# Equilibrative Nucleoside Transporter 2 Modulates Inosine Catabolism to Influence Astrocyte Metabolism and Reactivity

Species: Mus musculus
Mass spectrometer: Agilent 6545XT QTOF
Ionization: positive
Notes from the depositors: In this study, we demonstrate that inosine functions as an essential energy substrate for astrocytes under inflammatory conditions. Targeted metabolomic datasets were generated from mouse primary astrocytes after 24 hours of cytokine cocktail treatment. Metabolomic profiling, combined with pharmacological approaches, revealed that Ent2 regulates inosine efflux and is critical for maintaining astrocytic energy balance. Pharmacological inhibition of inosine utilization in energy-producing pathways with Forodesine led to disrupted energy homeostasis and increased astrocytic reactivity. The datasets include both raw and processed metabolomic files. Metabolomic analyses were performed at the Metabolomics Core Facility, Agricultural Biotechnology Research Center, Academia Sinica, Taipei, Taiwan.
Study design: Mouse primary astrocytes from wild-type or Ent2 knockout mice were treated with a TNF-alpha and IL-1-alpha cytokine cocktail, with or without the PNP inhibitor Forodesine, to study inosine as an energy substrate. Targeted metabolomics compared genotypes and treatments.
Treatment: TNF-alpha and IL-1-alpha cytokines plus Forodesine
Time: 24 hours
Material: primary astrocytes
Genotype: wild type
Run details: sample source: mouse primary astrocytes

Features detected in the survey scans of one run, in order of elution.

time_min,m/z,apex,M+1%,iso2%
12.43,74.096,2.6e2,-,-
12.45,109.101,6.2e2,-,-
12.45,155.107,3.8e2,-,-
12.45,157.086,3.3e2,-,-
12.46,123.116,4.2e2,-,-
12.47,109.064,6.2e2,-,-
12.48,250.891,2.8e2,-,-
12.49,391.283,4.1e2,-,-
12.49,153.138,2.9e2,-,-
12.49,216.226,2.7e2,-,-
12.51,437.302,2.7e2,-,-
12.53,193.122,2.6e2,-,-
12.54,132.076,3.5e2,-,-
12.55,55.054,4.9e2,-,-
12.55,165.090,2.7e2,-,-
12.56,128.070,3.1e2,-,-
12.56,139.093,3.1e2,-,-
12.56,195.138,5.0e2,-,-
12.57,329.156,3.7e2,-,-
12.58,153.091,5.4e2,-,-
12.60,429.240,2.9e2,-,-
12.61,113.060,6.8e2,-,-
12.61,141.091,4.2e2,-,-
12.62,119.086,4.5e2,-,-
12.63,167.107,8.8e2,-,-
12.63,83.085,2.8e2,-,-
12.63,132.076,2.6e2,-,-
12.64,211.133,4.0e2,-,-
12.66,97.065,1.3e3,-,-
12.66,109.064,5.0e2,-,-
12.66,74.096,3.3e2,-,-
12.66,165.090,3.1e2,-,-
12.67,101.060,6.6e2,-,-
12.67,153.138,3.3e2,-,-
12.68,155.107,3.8e2,-,-
12.69,241.002,6.8e2,-,-
12.69,136.062,4.9e2,-,-
12.69,79.054,3.3e2,-,-
12.70,121.101,6.4e2,-,-
12.70,169.132,2.8e2,-,-
12.71,111.044,4.3e2,-,-
12.71,115.076,7.4e2,-,-
12.71,108.044,4.8e2,-,-
12.71,128.070,2.7e2,-,-
12.72,156.138,8.8e2,-,-
12.73,179.106,3.1e2,-,-
12.74,95.086,8.1e2,-,-
12.74,239.127,3.1e2,-,-
12.75,345.130,4.0e2,-,-
12.76,109.076,5.5e2,-,-
12.76,183.101,5.2e2,-,-
12.76,157.086,3.0e2,-,-
12.76,213.992,2.5e2,-,-
12.80,202.105,4.8e2,-,-
12.81,181.123,4.0e2,-,-
12.81,139.094,3.2e2,-,-
12.82,463.317,2.8e2,-,-
12.83,265.002,4.1e2,-,-
12.84,429.238,2.8e2,-,-
12.86,85.065,4.1e2,-,-
12.86,85.084,3.8e2,-,-
12.86,425.362,3.5e2,-,-
12.87,109.064,6.1e2,-,-
12.87,132.076,4.1e2,-,-
12.88,157.169,3.0e2,-,-
12.89,83.050,5.5e2,-,-
12.90,196.169,1.1e3,-,-
12.91,155.069,4.7e2,-,-
12.91,250.891,2.9e2,-,-
12.91,74.096,2.5e2,-,-
12.91,139.075,6.2e2,-,-
12.91,112.095,4.3e2,-,-
12.91,449.358,3.5e2,-,-
12.91,153.138,3.4e2,-,-
12.92,111.044,3.5e2,-,-
12.92,112.076,3.4e2,-,-
12.93,251.982,5.8e2,-,-
12.93,79.054,4.5e2,-,-
12.94,85.065,4.0e2,-,-
12.94,123.055,3.2e2,-,-
12.94,239.127,2.5e2,-,-
12.95,122.096,4.8e2,-,-
12.95,239.212,3.6e2,-,-
12.95,155.107,3.5e2,-,-
12.96,93.070,4.1e2,-,-
12.96,222.112,3.4e2,-,-
12.98,143.117,2.9e2,-,-
12.98,437.301,2.8e2,-,-
12.98,193.121,2.6e2,-,-
12.99,157.086,4.3e2,-,-
13.01,103.086,9.1e2,-,-
13.01,137.097,5.0e2,-,-
13.01,118.122,2.5e2,-,-
13.01,107.086,4.3e2,-,-
13.01,55.054,3.5e2,-,-
13.01,125.096,3.3e2,-,-
13.02,105.954,4.3e2,-,-
13.03,124.086,4.7e2,-,-
13.03,139.094,3.4e2,-,-
13.03,429.240,3.1e2,-,-
13.04,169.133,3.2e2,-,-
13.05,157.169,3.8e2,-,-
13.05,82.914,4.0e2,-,-
13.05,425.362,3.3e2,-,-
13.06,79.054,4.5e2,-,-
13.07,109.064,4.8e2,-,-
13.07,100.082,3.8e2,-,-
13.09,83.050,4.8e2,-,-
13.09,132.076,2.4e2,-,-
13.11,143.117,2.6e2,-,-
13.12,222.112,2.7e2,-,-
13.13,265.002,2.9e2,-,-
13.14,214.179,4.1e2,-,-
13.15,181.123,3.9e2,-,-
13.15,463.316,2.7e2,-,-
13.15,128.070,2.2e2,-,-
13.16,304.898,3.0e2,-,-
13.17,110.096,3.2e2,-,-
13.18,288.288,4.2e2,-,-
13.18,112.076,3.8e2,-,-
13.18,108.080,2.4e2,-,-
13.20,124.024,3.0e2,-,-
13.20,222.112,2.9e2,-,-
13.21,153.138,4.5e2,-,-
13.21,193.121,2.7e2,-,-
13.23,345.130,3.3e2,-,-
13.24,447.343,3.2e2,-,-
13.25,265.002,3.3e2,-,-
13.25,132.077,2.9e2,-,-
13.26,136.062,3.8e2,-,-
13.26,239.212,3.2e2,-,-
13.26,202.105,3.0e2,-,-
13.27,253.227,4.5e2,-,-
13.28,55.054,3.8e2,-,-
13.29,195.122,2.6e2,-,-
13.30,127.074,5.4e2,-,-
13.30,112.095,4.3e2,-,-
13.30,152.070,4.4e2,-,-
13.32,265.003,3.5e2,-,-
13.33,119.086,3.4e2,-,-
13.34,181.123,4.0e2,-,-
13.34,123.055,3.0e2,-,-
13.35,142.122,4.2e2,-,-
13.35,112.076,3.7e2,-,-
13.36,222.113,2.9e2,-,-
13.37,93.070,4.0e2,-,-
13.37,155.107,3.5e2,-,-
13.37,128.070,2.8e2,-,-
13.38,108.044,3.6e2,-,-
13.38,447.343,3.0e2,-,-
13.39,125.071,5.6e2,-,-
13.40,107.086,3.9e2,-,-
13.40,393.286,4.1e2,-,-
13.41,110.096,3.1e2,-,-
13.44,239.212,3.1e2,-,-
13.45,157.086,3.3e2,-,-
13.45,202.105,2.8e2,-,-
13.48,123.055,2.3e2,-,-
13.49,155.069,3.5e2,-,-
13.50,85.065,3.4e2,-,-
13.51,123.116,3.2e2,-,-
13.54,136.062,3.3e2,-,-
13.55,109.064,4.2e2,-,-
13.57,181.122,3.0e2,-,-
13.59,83.050,3.6e2,-,-
13.60,425.361,2.9e2,-,-
13.60,265.003,2.8e2,-,-
13.62,109.064,4.9e2,-,-
13.62,306.856,2.7e2,-,-
13.63,118.122,2.6e2,-,-
13.65,124.076,4.8e2,-,-
13.65,107.086,3.7e2,-,-
13.68,82.914,3.4e2,-,-
13.70,142.123,3.0e2,-,-
13.73,137.097,4.2e2,-,-
13.73,79.054,3.4e2,-,-
13.74,463.315,3.1e2,-,-
13.76,204.225,3.1e2,-,-
13.78,139.094,3.6e2,-,-
13.79,82.065,2.9e2,-,-
13.80,55.054,2.9e2,-,-
13.81,81.913,3.4e2,-,-
13.83,141.090,3.3e2,-,-
13.85,143.117,4.9e2,-,-
13.87,237.195,5.3e2,-,-
13.87,253.227,3.5e2,-,-
13.90,110.096,3.9e2,-,-
13.90,234.917,2.8e2,-,-
13.90,123.116,4.0e2,-,-
13.90,109.064,3.9e2,-,-
13.93,139.094,4.1e2,-,-
13.94,181.123,3.4e2,-,-
13.94,122.096,3.1e2,-,-
13.95,155.069,2.6e2,-,-
13.98,391.284,3.2e2,-,-
13.99,156.139,3.2e2,-,-
13.99,77.038,2.6e2,-,-
14.00,153.138,3.4e2,-,-
14.00,222.112,3.7e2,-,-
14.00,153.091,3.6e2,-,-
14.01,110.096,4.1e2,-,-
14.01,78.956,2.8e2,-,-
14.04,251.981,2.6e2,-,-
14.05,105.954,3.4e2,-,-
14.05,146.926,2.8e2,-,-
14.08,162.899,3.2e2,-,-
14.08,198.196,3.1e2,-,-
14.10,288.289,3.4e2,-,-
14.11,139.094,4.0e2,-,-
14.11,195.137,2.5e2,-,-
14.14,421.328,3.1e2,-,-
14.17,485.430,2.6e2,-,-
14.18,129.102,8.0e2,-,-
14.18,74.096,6.2e2,-,-
14.19,82.914,2.9e2,-,-
14.20,288.289,2.8e2,-,-
14.20,156.139,2.8e2,-,-
14.21,169.085,2.8e2,-,-
14.22,222.113,3.2e2,-,-
14.25,101.060,3.8e2,-,-
14.31,124.076,3.6e2,-,-
14.32,81.913,3.4e2,-,-
14.34,198.197,3.6e2,-,-
14.34,104.993,3.3e2,-,-
14.34,139.094,3.0e2,-,-
14.35,139.075,3.1e2,-,-
14.35,393.285,2.8e2,-,-
14.37,485.429,3.5e2,-,-
14.37,146.926,3.2e2,-,-
14.38,125.071,3.2e2,-,-
14.39,110.071,3.6e2,-,-
14.43,110.096,3.1e2,-,-
14.44,105.954,3.0e2,-,-
14.45,234.917,3.3e2,-,-
14.45,399.346,2.8e2,-,-
14.47,112.095,4.1e2,-,-
14.49,99.972,3.5e2,-,-
14.49,101.060,3.8e2,-,-
14.50,139.075,3.5e2,-,-
14.54,110.096,3.6e2,-,-
14.54,399.346,3.3e2,-,-
14.54,152.070,4.1e2,-,-
14.54,288.288,2.8e2,-,-
14.55,117.110,3.8e2,-,-
14.56,124.076,4.7e2,-,-
14.56,78.956,3.1e2,-,-
14.57,105.953,3.2e2,-,-
14.58,153.091,2.9e2,-,-
14.59,126.021,4.2e2,-,-
14.60,169.085,3.4e2,-,-
14.60,421.327,2.8e2,-,-
14.63,81.913,3.8e2,-,-
14.65,372.828,2.9e2,-,-
14.68,115.076,4.1e2,-,-
14.68,112.095,3.9e2,-,-
14.68,82.914,3.4e2,-,-
14.69,121.101,3.8e2,-,-
14.69,99.978,3.0e2,-,-
14.70,288.288,3.2e2,-,-
14.70,139.094,2.7e2,-,-
14.74,152.070,3.7e2,-,-
14.75,109.101,3.2e2,-,-
14.76,81.913,4.0e2,-,-
14.76,169.085,3.3e2,-,-
14.77,110.071,4.7e2,-,-
14.79,241.002,3.1e2,-,-
14.80,146.926,3.2e2,-,-
14.82,162.899,3.8e2,-,-
14.83,139.075,3.3e2,-,-
14.83,74.096,2.9e2,-,-
14.83,247.003,2.3e2,-,-
14.84,234.917,3.1e2,-,-
14.84,139.094,2.9e2,-,-
14.86,222.112,3.7e2,-,-
14.86,174.161,3.0e2,-,-
14.86,372.828,2.7e2,-,-
14.88,77.038,3.0e2,-,-
14.88,82.914,2.8e2,-,-
14.88,91.054,2.7e2,-,-
14.89,125.071,3.7e2,-,-
14.90,153.138,3.0e2,-,-
14.91,81.913,4.3e2,-,-
14.93,84.996,2.9e2,-,-
14.94,393.285,3.0e2,-,-
14.94,101.060,4.1e2,-,-
14.95,74.096,3.9e2,-,-
14.95,421.328,3.2e2,-,-
14.95,184.180,2.6e2,-,-
14.98,139.075,2.6e2,-,-
14.99,105.954,3.9e2,-,-
14.99,99.972,3.8e2,-,-
15.02,162.899,4.0e2,-,-
15.02,372.829,3.2e2,-,-
15.03,174.160,3.1e2,-,-
15.04,77.038,3.3e2,-,-
15.05,245.196,5.3e2,-,-
15.07,115.076,5.1e2,-,-
15.07,288.288,3.8e2,-,-
15.07,234.917,3.2e2,-,-
15.07,183.101,3.2e2,-,-
15.08,99.978,4.5e2,-,-
15.09,81.913,2.6e2,-,-
15.10,152.070,3.7e2,-,-
15.13,421.328,2.7e2,-,-
15.14,149.023,3.9e2,-,-
15.14,99.972,3.2e2,-,-
15.14,241.002,2.7e2,-,-
15.16,74.096,3.2e2,-,-
15.17,122.096,3.4e2,-,-
15.17,91.054,2.6e2,-,-
15.19,124.086,3.6e2,-,-
15.20,169.085,4.0e2,-,-
15.20,146.926,3.5e2,-,-
15.22,77.038,3.3e2,-,-
15.22,118.122,2.3e2,-,-
15.23,153.138,3.0e2,-,-
15.23,393.285,2.7e2,-,-
15.24,162.899,3.5e2,-,-
15.28,99.973,3.5e2,-,-
15.29,152.070,3.8e2,-,-
15.29,101.060,3.7e2,-,-
15.29,125.071,3.7e2,-,-
15.30,93.070,3.2e2,-,-
15.31,139.075,3.3e2,-,-
15.32,421.328,2.7e2,-,-
15.33,241.002,3.5e2,-,-
15.34,121.101,3.9e2,-,-
15.35,109.100,3.0e2,-,-
15.36,74.096,3.3e2,-,-
15.38,183.102,3.1e2,-,-
15.39,122.096,3.1e2,-,-
15.40,102.969,3.2e2,-,-
15.44,153.138,2.9e2,-,-
15.45,372.828,2.9e2,-,-
15.46,146.926,2.9e2,-,-
15.46,109.100,2.8e2,-,-
15.47,93.070,3.6e2,-,-
15.47,139.075,3.6e2,-,-
15.47,139.094,2.8e2,-,-
15.48,234.917,3.0e2,-,-
15.50,81.913,3.3e2,-,-
15.52,99.977,5.1e2,-,-
15.52,288.288,3.4e2,-,-
15.52,225.132,3.0e2,-,-
15.53,77.038,2.9e2,-,-
15.53,241.002,2.9e2,-,-
15.56,149.024,3.7e2,-,-
15.58,78.956,2.7e2,-,-
15.60,99.977,4.0e2,-,-
15.62,372.829,2.3e2,-,-
15.63,153.138,3.0e2,-,-
15.63,288.288,2.7e2,-,-
15.64,124.076,4.6e2,-,-
15.64,139.094,3.2e2,-,-
15.65,152.070,3.8e2,-,-
15.65,81.913,3.0e2,-,-
15.66,225.131,2.5e2,-,-
15.68,125.071,3.6e2,-,-
15.68,74.096,3.2e2,-,-
15.68,391.284,2.7e2,-,-
15.68,99.972,4.3e2,-,-
15.69,104.071,3.9e2,-,-
15.70,234.917,3.3e2,-,-
15.73,102.968,2.8e2,-,-
15.73,91.054,3.4e2,-,-
15.73,82.914,2.4e2,-,-
15.74,109.064,2.8e2,-,-
15.75,153.138,3.2e2,-,-
15.78,146.926,2.2e2,-,-
15.78,77.038,3.0e2,-,-
15.81,82.065,2.7e2,-,-
15.82,169.086,3.5e2,-,-
15.84,393.285,2.9e2,-,-
15.84,421.328,2.5e2,-,-
15.85,125.071,3.9e2,-,-
15.86,372.829,2.8e2,-,-
15.87,195.138,2.9e2,-,-
15.88,288.289,3.6e2,-,-
15.89,93.070,3.8e2,-,-
15.90,81.913,3.4e2,-,-
15.91,77.038,3.7e2,-,-
